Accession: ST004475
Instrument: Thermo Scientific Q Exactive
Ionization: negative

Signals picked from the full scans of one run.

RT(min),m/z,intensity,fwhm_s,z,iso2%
1.89,97.965,3.4e4,7,-,-
1.90,140.994,2.8e5,4,1,36
1.90,281.249,2.6e5,3,1,-
1.90,299.202,2.3e5,3,-,-
1.90,301.217,1.5e5,4,-,-
1.90,139.998,1.3e5,4,-,-
1.90,159.939,7.7e4,20,-,-
1.90,295.264,6.9e4,2,-,-
1.90,181.135,6.1e4,12,-,-
1.90,236.096,4.1e4,7,-,-
1.90,363.203,3.8e4,6,-,-
1.90,118.005,3.3e4,32,-,-
1.92,241.012,3.9e5,2,-,-
1.92,297.243,3.4e5,3,1,-
1.92,95.025,3.1e5,3,-,-
1.92,840.575,2.8e5,3,1,11
1.92,265.075,2.6e5,3,-,-
1.92,243.010,2.4e5,17,-,-
1.92,199.170,2.4e5,4,1,-
1.92,241.073,2.3e5,3,-,-
1.92,123.057,2.2e5,3,-,-
1.92,430.390,2.2e5,2,1,-
1.92,126.905,2.1e5,27,-,-
1.92,180.034,2.1e5,2,-,-
1.92,236.105,2.0e5,2,-,-
1.92,269.212,2.0e5,4,-,-
1.92,271.228,1.7e5,4,-,-
1.92,221.155,1.7e5,2,-,-
1.92,331.150,1.5e5,2,-,-
1.92,259.119,1.4e5,4,-,-
1.92,816.576,1.3e5,4,1,-
1.92,205.035,1.3e5,2,-,-
1.92,273.134,1.2e5,3,-,-
1.92,402.359,1.1e5,2,-,-
1.92,137.072,1.0e5,2,-,-
1.92,450.230,1.0e5,2,-,-
1.92,129.019,1.0e5,4,-,-
1.92,227.202,9.5e4,5,-,-
1.92,200.050,9.5e4,2,-,-
1.92,317.161,7.9e4,4,-,-
1.92,269.139,7.8e4,3,-,-
1.92,279.233,7.6e4,5,-,-
1.92,253.145,7.4e4,2,-,-
1.92,241.217,6.9e4,4,-,-
1.92,299.259,6.5e4,2,-,-
1.92,94.965,6.4e4,6,-,-
1.92,188.035,6.4e4,3,-,-
1.92,315.145,6.1e4,3,-,-
1.92,406.346,6.0e4,3,-,-
1.92,166.051,5.9e4,3,-,-
1.92,269.249,5.5e4,3,-,-
1.92,313.239,5.4e4,3,-,-
1.92,382.301,5.2e4,2,-,-
1.92,333.156,5.1e4,4,-,-
1.92,375.203,5.1e4,4,-,-
1.92,172.040,5.0e4,6,-,-
1.92,864.575,4.9e4,4,-,-
1.92,227.165,4.5e4,5,-,-
1.92,253.217,4.1e4,6,-,-
1.92,185.155,3.7e4,44,-,-
1.92,177.092,3.6e4,33,-,-
1.92,844.563,3.4e4,3,-,-
1.92,158.127,3.3e4,13,-,-
1.92,313.165,3.3e4,7,-,-
1.92,391.197,3.3e4,4,-,-
1.92,333.092,3.5e5,2,-,-
1.92,558.333,3.2e5,3,1,31
1.92,159.030,3.2e5,4,-,-
1.92,202.091,3.1e5,2,1,-
1.92,192.049,3.1e5,2,-,-
1.92,578.302,2.7e5,3,1,32
1.92,171.832,2.7e5,4,-,-
1.92,578.346,2.5e5,3,1,-
1.92,480.309,2.3e5,3,-,-
1.92,334.056,2.1e5,2,-,-
1.92,356.104,2.0e5,2,-,-
1.92,213.150,1.8e5,4,-,-
1.92,554.302,1.7e5,3,1,-
1.92,816.531,1.6e5,4,1,31
1.92,599.320,1.3e5,3,-,-
1.92,452.278,1.2e5,3,-,-
1.92,184.098,1.1e5,4,-,-
1.92,512.269,1.0e5,3,-,-
1.92,163.077,1.0e5,4,-,-
1.92,369.068,1.0e5,2,-,-
1.92,278.153,9.9e4,3,-,-
1.92,619.289,9.3e4,3,-,-
1.92,215.092,8.5e4,4,-,-
1.92,319.176,8.5e4,3,-,-
1.92,339.145,8.5e4,3,-,-
1.92,792.531,8.2e4,4,1,-
1.92,124.991,7.9e4,10,-,-
1.92,500.278,7.4e4,3,-,-
1.92,580.362,7.3e4,3,-,-
1.92,129.092,7.1e4,30,-,-
1.92,331.176,6.8e4,3,-,-
1.92,349.087,6.7e4,2,-,-
1.92,201.113,5.8e4,5,-,-
1.92,208.044,5.7e4,2,-,-
1.92,164.035,5.5e4,4,-,-
